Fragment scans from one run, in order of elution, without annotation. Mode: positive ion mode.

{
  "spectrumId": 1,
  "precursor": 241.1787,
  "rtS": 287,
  "moz": [95.089,121.104,177.063,181.151,205.155,209.066,213.129,223.173,238.042,241.176],
  "rel": [11,13,8,9,13,10,7,59,11,100]
}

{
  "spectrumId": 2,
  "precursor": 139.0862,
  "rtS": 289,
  "moz": [92.064,109.074,121.076,139.083],
  "rel": [32,39,81,100]
}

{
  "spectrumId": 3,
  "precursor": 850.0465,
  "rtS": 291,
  "moz": [166.925,208.967,227.927,267.999,277.911,316.159,337.938,340.907,435.157,454.958,563.959,583.324,675.960,676.005,808.008,809.002,838.901,850.042],
  "rel": [6,6,6,6,6,6,6,6,6,6,15,7,7,6,100,19,8,39]
}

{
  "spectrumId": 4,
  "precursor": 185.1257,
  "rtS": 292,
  "moz": [149.133,157.122,168.049,185.128],
  "rel": [26,27,26,100]
}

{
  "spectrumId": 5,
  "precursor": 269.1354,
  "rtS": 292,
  "moz": [156.047,195.139,211.119,267.197,269.135],
  "rel": [17,8,8,13,100]
}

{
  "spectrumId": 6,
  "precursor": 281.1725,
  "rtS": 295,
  "moz": [218.977,238.149,241.072,279.223,281.170],
  "rel": [17,9,9,13,100]
}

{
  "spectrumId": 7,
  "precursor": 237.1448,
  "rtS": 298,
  "moz": [198.083,218.045,231.972,237.144],
  "rel": [7,11,4,100]
}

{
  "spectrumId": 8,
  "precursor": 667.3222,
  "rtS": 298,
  "moz": [103.070,167.055,168.082,173.067,185.068,213.067,230.121,258.165,263.139,264.109,292.109,293.111,309.160,342.179,360.182,435.313,468.962,472.069],
  "rel": [10,12,13,13,14,9,12,10,10,30,100,23,10,14,12,9,10,9]
}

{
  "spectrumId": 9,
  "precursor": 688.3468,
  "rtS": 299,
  "moz": [116.063,116.074,183.147,211.145,230.110,250.058,267.078,268.072,326.202,335.111,335.150,363.140,460.202,485.224,544.283,573.238,573.289,574.286],
  "rel": [23,21,70,55,21,34,21,57,99,36,100,88,59,24,21,31,83,26]
}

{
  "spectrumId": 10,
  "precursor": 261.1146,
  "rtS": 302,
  "moz": [98.052,155.091,234.118,245.087,261.116],
  "rel": [30,14,21,13,100]
}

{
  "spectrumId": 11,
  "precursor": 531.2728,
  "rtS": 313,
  "moz": [107.081,111.044,119.085,120.089,133.047,133.065,135.075,199.115,263.127,307.121,397.158,397.195,398.203,411.159,415.210,531.275],
  "rel": [4,3,100,13,4,10,8,4,26,4,3,14,3,7,4,37]
}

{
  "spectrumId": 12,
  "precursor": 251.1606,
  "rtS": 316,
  "moz": [251.030,251.088,251.123,251.162],
  "rel": [11,7,10,100]
}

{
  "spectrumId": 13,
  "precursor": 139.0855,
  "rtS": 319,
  "moz": [109.075,121.076,121.096,122.084,139.082],
  "rel": [8,14,7,10,100]
}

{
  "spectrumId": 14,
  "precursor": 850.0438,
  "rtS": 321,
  "moz": [164.929,227.915,276.973,291.090,293.938,335.930,471.912,471.963,523.953,543.994,643.052,675.990,676.999,677.987,807.880,808.007,808.996,850.053],
  "rel": [9,15,14,10,9,9,11,10,9,15,10,14,11,9,11,100,23,42]
}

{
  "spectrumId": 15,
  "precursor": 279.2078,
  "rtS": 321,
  "moz": [218.109,219.187,220.111,224.143,233.135,247.177,252.112,277.251,279.205],
  "rel": [7,7,7,6,18,22,8,8,100]
}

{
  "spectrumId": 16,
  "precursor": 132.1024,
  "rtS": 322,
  "moz": [86.096,132.103],
  "rel": [25,100]
}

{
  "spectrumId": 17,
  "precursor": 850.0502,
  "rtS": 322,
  "moz": [117.085,143.039,227.928,247.923,248.917,268.087,328.964,339.935,391.236,409.210,543.960,635.972,675.991,696.005,807.870,808.004,808.983,850.056],
  "rel": [8,8,12,8,8,8,14,8,9,8,10,11,16,8,8,100,20,47]
}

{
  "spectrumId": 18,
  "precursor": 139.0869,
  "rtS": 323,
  "moz": [108.067,139.087],
  "rel": [3,100]
}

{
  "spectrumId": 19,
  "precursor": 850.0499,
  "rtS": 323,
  "moz": [175.984,233.980,251.922,297.934,328.969,432.147,472.086,523.950,563.951,583.945,655.952,675.970,725.444,807.922,807.998,809.004,809.274,850.038],
  "rel": [18,10,10,11,13,12,10,12,12,10,12,22,10,17,100,21,11,39]
}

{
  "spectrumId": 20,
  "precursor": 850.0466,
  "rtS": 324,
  "moz": [208.158,230.932,236.130,237.961,244.931,288.919,328.989,366.011,543.973,675.919,675.963,675.990,807.922,807.993,808.939,809.003,847.944,850.040],
  "rel": [12,9,7,10,8,9,8,9,14,11,10,8,14,90,10,17,9,100]
}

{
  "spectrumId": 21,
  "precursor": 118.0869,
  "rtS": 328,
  "moz": [117.735,118.049,118.066,118.090,118.411],
  "rel": [3,20,28,100,3]
}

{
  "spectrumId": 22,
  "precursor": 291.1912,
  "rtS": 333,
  "moz": [233.117,282.176,291.190],
  "rel": [6,4,100]
}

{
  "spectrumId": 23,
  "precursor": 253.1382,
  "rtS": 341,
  "moz": [85.099,125.100,165.018,165.054,171.140,194.155,197.082,198.087,222.122,234.185,235.169,251.124,253.141],
  "rel": [4,5,8,18,6,5,2,5,18,11,7,4,100]
}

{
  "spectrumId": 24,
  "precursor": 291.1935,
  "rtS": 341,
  "moz": [130.091,173.095,175.084,179.071,183.115,191.105,204.103,217.129,217.161,219.135,233.149,234.150,249.183,249.232,250.186,263.044,273.202,276.171],
  "rel": [7,6,8,6,5,6,6,6,6,5,17,4,100,5,16,7,3,5]
}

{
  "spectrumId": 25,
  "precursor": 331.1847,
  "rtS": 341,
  "moz": [147.076,165.119,172.146,173.133,215.123,223.070,248.088,255.232,270.079,273.183,331.184],
  "rel": [7,8,13,12,4,8,15,11,3,7,100]
}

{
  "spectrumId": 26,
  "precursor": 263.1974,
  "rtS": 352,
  "moz": [114.091,116.039,184.073,186.096,244.074,245.093,263.194],
  "rel": [11,4,7,7,4,6,100]
}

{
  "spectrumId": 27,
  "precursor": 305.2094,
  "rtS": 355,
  "moz": [227.078],
  "rel": [100]
}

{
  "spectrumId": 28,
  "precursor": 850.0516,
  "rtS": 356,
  "moz": [177.047,228.908,247.939,268.000,284.145,297.927,339.950,563.970,583.974,628.884,675.993,676.981,693.984,807.878,807.918,807.994,809.001,850.060],
  "rel": [8,10,10,9,7,9,7,8,14,8,10,7,8,8,8,100,19,42]
}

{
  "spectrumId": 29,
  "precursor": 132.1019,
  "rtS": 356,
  "moz": [86.099,132.105],
  "rel": [17,100]
}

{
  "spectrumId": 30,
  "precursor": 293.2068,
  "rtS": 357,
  "moz": [101.058,163.026,167.105,173.141,177.978,221.121,247.125,291.188,291.246,293.206],
  "rel": [8,3,10,5,3,5,6,7,4,100]
}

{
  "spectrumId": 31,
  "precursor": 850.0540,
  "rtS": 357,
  "moz": [96.921,137.020,228.115,246.930,368.999,431.931,544.989,563.983,624.532,654.244,675.959,749.434,807.850,808.005,808.883,809.004,809.031,850.050],
  "rel": [8,10,12,10,12,8,10,11,8,8,12,8,9,100,10,15,12,41]
}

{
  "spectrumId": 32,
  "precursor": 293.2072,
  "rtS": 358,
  "moz": [75.884,164.151,172.120,197.129,235.170,236.148,239.109,259.165,277.182,288.836,293.207],
  "rel": [17,19,5,13,15,17,5,14,11,18,100]
}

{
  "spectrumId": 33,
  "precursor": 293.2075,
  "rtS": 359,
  "moz": [82.939,123.122,165.056,184.844,221.108,221.132,233.128,234.145,247.148,251.124,252.169,271.099,275.242,276.133,277.142,293.207],
  "rel": [7,8,10,5,6,8,7,3,5,5,5,6,5,5,3,100]
}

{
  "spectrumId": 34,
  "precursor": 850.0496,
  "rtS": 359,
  "moz": [133.057,293.211,299.944,309.982,339.937,359.949,431.965,460.989,563.958,639.211,675.964,714.159,807.874,807.996,808.973,809.008,809.976,850.059],
  "rel": [9,8,8,8,9,12,9,10,13,9,22,8,13,100,15,11,8,40]
}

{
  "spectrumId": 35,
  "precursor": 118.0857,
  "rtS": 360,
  "moz": [76.046,90.041,118.086],
  "rel": [15,16,100]
}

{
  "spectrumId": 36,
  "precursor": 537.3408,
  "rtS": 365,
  "moz": [193.125,229.160,234.072,242.274,243.952,255.153,267.120,323.282,339.103,347.032,360.246,367.148,373.179,378.937,466.268,472.156,499.055,537.342],
  "rel": [5,7,6,7,4,9,5,5,5,5,8,7,5,6,5,5,4,100]
}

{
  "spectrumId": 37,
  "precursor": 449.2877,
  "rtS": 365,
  "moz": [211.141,236.101,401.016,409.350,418.990,434.196,449.282],
  "rel": [9,7,4,11,9,12,100]
}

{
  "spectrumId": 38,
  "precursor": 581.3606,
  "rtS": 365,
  "moz": [237.042,242.151,242.268,271.150,274.833,280.850,299.180,341.101,417.002,455.234,578.424,581.365],
  "rel": [5,11,10,9,13,14,11,7,8,9,10,100]
}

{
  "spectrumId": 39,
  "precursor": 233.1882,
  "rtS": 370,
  "moz": [107.045,135.056,135.081,149.069,149.090,154.033,163.109,177.129],
  "rel": [33,18,100,23,28,8,64,57]
}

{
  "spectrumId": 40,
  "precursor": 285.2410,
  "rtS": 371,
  "moz": [95.089,96.858,109.090,121.105,279.038,285.238],
  "rel": [45,19,26,19,23,100]
}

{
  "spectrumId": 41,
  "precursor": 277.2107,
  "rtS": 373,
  "moz": [137.059,151.106,163.040,244.127,257.051,277.213],
  "rel": [15,16,7,12,4,100]
}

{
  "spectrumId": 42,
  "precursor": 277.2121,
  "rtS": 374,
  "moz": [80.943,82.025,111.083,141.050,173.155,191.144,196.078,225.067,226.234,231.115,231.950,232.903,235.154,237.182,275.218,277.212],
  "rel": [8,2,8,7,5,6,5,11,2,7,7,7,6,8,4,100]
}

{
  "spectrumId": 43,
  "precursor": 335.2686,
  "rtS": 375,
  "moz": [142.035,175.895,249.232,259.082,273.007,289.258,314.108,316.186,317.210,317.247,318.236],
  "rel": [19,13,60,43,48,27,57,38,36,100,50]
}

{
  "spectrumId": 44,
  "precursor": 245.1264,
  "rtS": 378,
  "moz": [111.122,124.089,172.114,243.293,245.126],
  "rel": [23,25,15,18,100]
}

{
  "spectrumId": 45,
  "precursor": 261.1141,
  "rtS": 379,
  "moz": [155.086,164.933,191.176,221.079,233.136,261.115],
  "rel": [11,20,12,16,17,100]
}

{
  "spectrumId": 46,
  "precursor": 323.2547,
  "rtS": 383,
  "moz": [115.113,199.152,201.161,223.096,294.075,317.102,321.202,323.252],
  "rel": [13,10,19,14,11,13,9,100]
}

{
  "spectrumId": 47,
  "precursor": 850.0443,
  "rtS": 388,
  "moz": [195.099,245.934,249.923,250.936,256.983,265.033,299.930,337.121,397.223,542.959,546.345,563.957,583.956,644.982,655.999,675.973,808.005,850.054],
  "rel": [10,10,12,12,11,10,17,9,13,11,9,15,12,9,20,20,100,67]
}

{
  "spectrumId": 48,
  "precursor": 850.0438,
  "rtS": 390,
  "moz": [235.129,247.936,328.964,385.242,484.282,543.958,561.964,563.983,675.886,675.989,695.991,718.233,807.880,808.001,808.974,809.032,810.020,850.044],
  "rel": [7,8,10,7,7,9,7,11,7,16,12,7,12,100,8,11,7,32]
}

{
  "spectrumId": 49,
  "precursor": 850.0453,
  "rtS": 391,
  "moz": [85.016,164.922,175.978,197.846,227.923,245.934,298.815,344.926,358.927,501.012,543.953,732.949,788.983,807.995,808.652,809.019,810.002,850.056],
  "rel": [10,11,8,11,10,14,17,11,9,9,13,9,11,100,11,16,12,30]
}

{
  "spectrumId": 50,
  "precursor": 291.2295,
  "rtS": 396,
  "moz": [174.093,177.028,207.082,252.085],
  "rel": [47,100,35,59]
}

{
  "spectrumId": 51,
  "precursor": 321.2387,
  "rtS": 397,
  "moz": [249.244,257.087,304.276,319.146,321.235],
  "rel": [5,3,4,1,100]
}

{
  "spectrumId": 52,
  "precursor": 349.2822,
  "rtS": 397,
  "moz": [293.697,303.279,305.161,331.280,332.278,332.308,349.287],
  "rel": [8,16,6,16,11,8,100]
}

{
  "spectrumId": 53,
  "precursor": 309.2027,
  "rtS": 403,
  "moz": [110.064,136.085,158.990,258.862,309.206],
  "rel": [22,27,18,11,100]
}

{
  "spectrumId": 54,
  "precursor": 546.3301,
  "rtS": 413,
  "moz": [263.041,264.052,285.012,319.043,319.109,320.115,343.205,347.215,375.122,375.168,376.178,376.341,431.227,432.205,432.243,449.258,487.293,488.299],
  "rel": [33,13,6,5,48,5,6,5,16,100,26,5,48,6,10,8,88,33]
}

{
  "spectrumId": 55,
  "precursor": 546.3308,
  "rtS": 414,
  "moz": [263.048,265.052,319.090,319.117,320.104,375.132,375.171,376.185,431.065,431.237,432.238,487.181,487.210,487.297,488.227,488.299,505.390,509.277],
  "rel": [68,5,9,16,7,15,66,21,5,23,8,5,7,100,6,23,5,6]
}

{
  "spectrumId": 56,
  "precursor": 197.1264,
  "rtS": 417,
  "moz": [107.084,140.951,152.084,166.890,169.114,169.132,172.965,197.124],
  "rel": [6,3,1,2,5,5,5,100]
}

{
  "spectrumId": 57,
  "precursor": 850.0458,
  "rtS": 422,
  "moz": [170.150,248.905,288.001,319.925,357.937,451.948,460.980,543.966,564.974,616.255,675.969,693.994,806.517,807.990,808.960,809.003,809.069,810.014],
  "rel": [9,11,14,10,11,22,9,19,10,9,25,12,11,100,19,22,9,17]
}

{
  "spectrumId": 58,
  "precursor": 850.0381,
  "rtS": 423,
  "moz": [175.985,194.117,212.828,245.939,299.929,359.940,388.817,429.943,451.962,655.978,675.987,676.987,730.949,769.050,807.942,808.003,809.026,850.046],
  "rel": [10,9,9,10,18,10,8,11,10,13,13,8,11,8,27,100,18,19]
}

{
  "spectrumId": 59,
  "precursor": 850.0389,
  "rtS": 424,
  "moz": [181.083,236.960,246.925,248.291,421.036,431.875,460.972,469.916,543.545,675.986,696.954,789.813,807.791,807.999,808.937,809.006,810.008,810.042],
  "rel": [11,8,9,10,8,7,7,7,10,13,6,6,8,100,7,11,7,7]
}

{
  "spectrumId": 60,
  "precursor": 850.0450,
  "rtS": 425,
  "moz": [173.939,226.978,227.934,247.899,260.085,348.000,386.107,391.936,409.935,431.944,480.061,535.863,563.960,675.977,677.960,807.998,808.995,850.042],
  "rel": [11,10,10,10,8,9,8,8,8,14,8,9,15,22,11,100,13,61]
}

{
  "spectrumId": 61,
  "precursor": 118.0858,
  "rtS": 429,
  "moz": [76.934,118.083],
  "rel": [12,100]
}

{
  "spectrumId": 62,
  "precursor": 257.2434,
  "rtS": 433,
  "moz": [85.106,94.071,103.071,109.103,153.129,167.117,190.009,192.978,199.124,219.210,240.048,257.245],
  "rel": [14,13,16,15,8,14,13,16,16,11,17,100]
}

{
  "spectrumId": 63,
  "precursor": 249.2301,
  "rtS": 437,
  "moz": [80.949,190.113,231.196,249.232],
  "rel": [17,13,16,100]
}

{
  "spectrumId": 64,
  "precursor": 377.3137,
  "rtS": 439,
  "moz": [164.923,174.975,259.141,295.201,321.233,322.233,331.319,332.321,359.266,359.298,360.309,377.309],
  "rel": [10,9,8,15,24,6,12,9,14,25,4,100]
}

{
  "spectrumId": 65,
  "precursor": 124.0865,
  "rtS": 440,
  "moz": [83.060,95.900,115.965,124.090],
  "rel": [9,13,13,100]
}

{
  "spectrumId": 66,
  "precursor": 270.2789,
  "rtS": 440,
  "moz": [80.953,158.152,211.206,212.149,228.222,265.912],
  "rel": [46,38,59,21,100,40]
}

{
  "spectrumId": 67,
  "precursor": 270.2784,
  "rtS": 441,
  "moz": [102.093,119.084,129.059,211.096,211.149,212.150],
  "rel": [62,62,100,34,43,29]
}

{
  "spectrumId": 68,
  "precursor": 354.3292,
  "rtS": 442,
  "moz": [97.072,114.088,126.134,127.099,139.108,154.078,175.150,185.159,230.142,309.321,311.195,313.293,319.260,319.293,320.297,331.302,332.295,337.318],
  "rel": [41,43,47,38,54,39,44,41,64,43,39,62,47,44,44,100,41,53]
}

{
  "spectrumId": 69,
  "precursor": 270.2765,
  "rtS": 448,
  "moz": [129.157,229.200,252.208],
  "rel": [31,100,49]
}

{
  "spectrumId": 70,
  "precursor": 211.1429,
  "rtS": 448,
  "moz": [86.098,170.017,183.147,193.074,194.107,211.141],
  "rel": [13,7,16,10,10,100]
}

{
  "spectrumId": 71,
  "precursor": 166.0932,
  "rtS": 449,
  "moz": [120.050],
  "rel": [100]
}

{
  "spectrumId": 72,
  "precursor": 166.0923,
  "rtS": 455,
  "moz": [120.069,131.054,166.095],
  "rel": [17,16,100]
}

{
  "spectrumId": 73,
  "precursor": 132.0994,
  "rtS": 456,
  "moz": [86.096,87.101,132.102],
  "rel": [62,14,100]
}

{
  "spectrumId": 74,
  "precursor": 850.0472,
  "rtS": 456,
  "moz": [156.948,242.852,318.920,328.954,396.893,407.255,461.137,503.122,543.944,563.345,564.946,635.735,655.968,675.956,807.747,807.991,809.008,850.038],
  "rel": [13,13,14,12,11,13,15,14,15,11,20,15,15,13,11,100,29,41]
}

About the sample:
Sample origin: Staphylococcus warneri
Instrument: maXis
Sample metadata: setting: healthy human skin isolate; extract: methanol; material: bacterial culture supernatant extract; medium: Tryptic Soy Broth
Study: Staphylococcus healthy skin isolates
